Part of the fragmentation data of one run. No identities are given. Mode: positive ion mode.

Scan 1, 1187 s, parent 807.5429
551.3035:0.8
749.5067:0.5
807.5441:100.0

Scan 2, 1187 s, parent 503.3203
89.0597:0.6
133.0864:0.7
283.2637:5.1
284.2668:1.4
503.3191:100.0

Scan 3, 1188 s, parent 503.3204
89.0597:0.8
133.0863:0.8
283.2638:5.8
284.2675:1.6
503.3188:100.0

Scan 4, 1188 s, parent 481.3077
89.0597:0.9
133.0858:0.6
283.2635:4.9
284.2675:1.0
481.3058:100.0

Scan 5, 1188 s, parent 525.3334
283.2635:5.4
284.2666:1.4
525.3326:100.0

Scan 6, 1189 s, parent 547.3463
89.0594:0.7
133.0854:0.6
283.2634:5.2
284.2687:1.2
545.3276:0.5
545.4012:1.3
547.3456:100.0

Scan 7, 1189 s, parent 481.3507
283.2645:0.6
481.3509:100.0

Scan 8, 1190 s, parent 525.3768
283.2643:1.2
525.3769:100.0

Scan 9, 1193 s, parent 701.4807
701.4816:100.0
701.8464:1.2

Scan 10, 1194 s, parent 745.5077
463.2516:0.8
535.2729:0.5
745.5084:100.0

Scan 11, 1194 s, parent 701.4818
419.2248:0.6
701.4814:100.0

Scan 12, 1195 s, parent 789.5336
184.0736:3.1
507.2780:1.2
579.2982:0.7
789.5339:100.0

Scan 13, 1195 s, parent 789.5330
184.0741:3.1
507.2783:1.2
579.2983:0.8
789.5343:100.0

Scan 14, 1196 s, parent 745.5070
463.2522:0.9
535.2725:0.7
745.5078:100.0

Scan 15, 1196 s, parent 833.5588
551.3029:1.5
623.3241:0.8
833.5594:100.0

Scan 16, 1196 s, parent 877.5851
595.3310:1.4
667.3518:0.8
875.5700:0.8
877.5865:100.0

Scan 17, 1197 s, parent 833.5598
551.3047:1.3
623.3256:1.0
831.5446:0.6
833.5606:100.0

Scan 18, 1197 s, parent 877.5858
595.3297:1.6
667.3521:0.9
875.5702:0.8
877.5864:100.0

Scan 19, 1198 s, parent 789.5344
86.0964:0.5
124.9997:0.5
184.0737:3.6
185.0774:0.5
507.2783:0.8
789.5339:100.0

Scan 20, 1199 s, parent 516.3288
89.0598:1.1
133.0867:0.8
309.2797:5.7
310.2828:1.3
516.3271:100.0

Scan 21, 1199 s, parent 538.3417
89.0597:0.9
133.0862:1.1
309.2800:5.5
310.2833:1.5
538.3408:100.0

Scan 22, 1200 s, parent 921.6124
639.3564:1.7
711.3771:0.8
921.6133:100.0

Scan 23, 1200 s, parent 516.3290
89.0602:1.4
133.0868:1.2
309.2801:6.6
310.2838:1.5
516.3278:100.0

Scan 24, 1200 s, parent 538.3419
89.0598:0.8
309.2797:5.0
310.2828:1.4
538.3406:100.0

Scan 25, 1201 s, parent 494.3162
89.0599:1.3
133.0861:1.1
309.2797:4.6
310.2835:1.3
494.3151:100.0

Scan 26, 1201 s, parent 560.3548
89.0597:0.8
133.0859:0.8
309.2797:5.5
310.2827:1.4
560.3536:100.0

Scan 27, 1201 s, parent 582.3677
89.0597:0.8
133.0859:0.7
309.2800:4.8
310.2828:1.2
516.3265:0.9
582.3666:100.0

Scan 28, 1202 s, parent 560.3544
89.0599:1.0
133.0867:0.8
309.2803:5.9
310.2837:1.4
560.3536:100.0

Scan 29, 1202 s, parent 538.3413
89.0600:0.7
133.0858:0.8
309.2802:4.6
310.2835:1.4
538.3409:100.0

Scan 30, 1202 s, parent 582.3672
89.0598:0.8
309.2799:5.1
310.2830:1.0
516.3277:0.7
516.8323:0.5
582.3668:100.0

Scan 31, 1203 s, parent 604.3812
89.0604:0.7
133.0858:0.6
283.2641:1.4
309.2799:3.7
310.2834:1.0
538.3412:1.9
538.8431:0.8
604.3798:100.0

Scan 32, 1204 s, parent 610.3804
133.0870:0.8
215.1283:2.2
283.2638:6.5
284.2665:1.6
309.2801:2.9
310.2830:0.9
577.3455:1.0
608.3691:0.9
610.3801:100.0

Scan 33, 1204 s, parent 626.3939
89.0595:1.4
283.2628:2.2
309.2793:3.5
310.2832:1.3
560.3527:2.8
560.8540:1.9
624.4178:1.5
626.3929:100.0

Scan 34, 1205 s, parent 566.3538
215.1291:1.2
226.9526:1.8
283.2640:4.5
284.2672:1.1
309.2802:1.6
566.3538:100.0

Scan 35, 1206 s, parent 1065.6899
283.2647:0.7
809.4502:2.6
810.4550:1.1
877.5847:2.2
878.5901:1.2
1065.6906:100.0

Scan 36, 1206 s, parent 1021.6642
283.2646:0.6
765.4240:1.6
766.4258:0.7
833.5599:0.9
834.5660:0.7
1019.6498:0.6
1021.6639:100.0

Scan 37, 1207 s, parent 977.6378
621.4128:2.7
622.4138:0.6
721.4000:0.8
789.5338:1.1
975.6184:0.7
977.6368:100.0

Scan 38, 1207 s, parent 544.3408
215.1287:1.3
283.2638:3.9
544.3405:100.0

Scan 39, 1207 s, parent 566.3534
90.9760:1.3
215.1281:1.2
226.9522:2.5
283.2631:3.8
533.3187:0.8
566.3530:100.0

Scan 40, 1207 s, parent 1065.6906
621.4134:0.9
809.4537:2.9
810.4549:1.3
877.5853:2.3
878.5887:1.5
999.6250:1.0
1063.6675:1.1
1065.6907:100.0

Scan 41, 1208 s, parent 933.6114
283.2636:0.6
677.3698:0.6
931.5982:0.8
933.6124:100.0

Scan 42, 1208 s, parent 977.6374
621.4129:0.8
721.3994:1.1
789.5338:0.7
975.6182:1.0
977.6375:100.0

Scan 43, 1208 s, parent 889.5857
621.4122:1.2
887.5723:1.0
889.5856:100.0

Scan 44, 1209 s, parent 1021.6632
765.4268:1.4
833.5611:1.1
955.5977:1.4
1019.6505:1.1
1021.6636:100.0

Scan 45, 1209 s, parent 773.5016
184.0739:1.9
226.9506:1.3
621.4148:1.6
771.5173:1.6
773.5017:100.0

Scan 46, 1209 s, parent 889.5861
621.4128:1.2
887.5718:0.8
889.5862:100.0

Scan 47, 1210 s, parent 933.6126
677.3714:0.9
745.5082:0.6
931.6022:0.9
933.6124:100.0

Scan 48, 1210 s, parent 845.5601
843.5478:1.3
845.5610:100.0

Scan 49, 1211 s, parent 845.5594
843.5449:0.9
845.5600:100.0

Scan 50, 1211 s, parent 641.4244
215.1290:1.1
309.2816:1.1
607.3730:0.8
639.4017:1.2
641.4241:100.0

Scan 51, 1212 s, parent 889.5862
621.4161:2.6
889.5864:100.0

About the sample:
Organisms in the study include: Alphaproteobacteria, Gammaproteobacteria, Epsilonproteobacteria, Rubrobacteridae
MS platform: maXis
Study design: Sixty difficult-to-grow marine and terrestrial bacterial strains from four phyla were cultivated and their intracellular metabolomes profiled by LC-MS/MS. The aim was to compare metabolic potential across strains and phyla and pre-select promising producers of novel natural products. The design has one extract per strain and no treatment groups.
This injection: method: C18 reversed phase, positive ESI, maXis QToF; material: bacterial cells; extract: acetone extract of biomass
Dataset: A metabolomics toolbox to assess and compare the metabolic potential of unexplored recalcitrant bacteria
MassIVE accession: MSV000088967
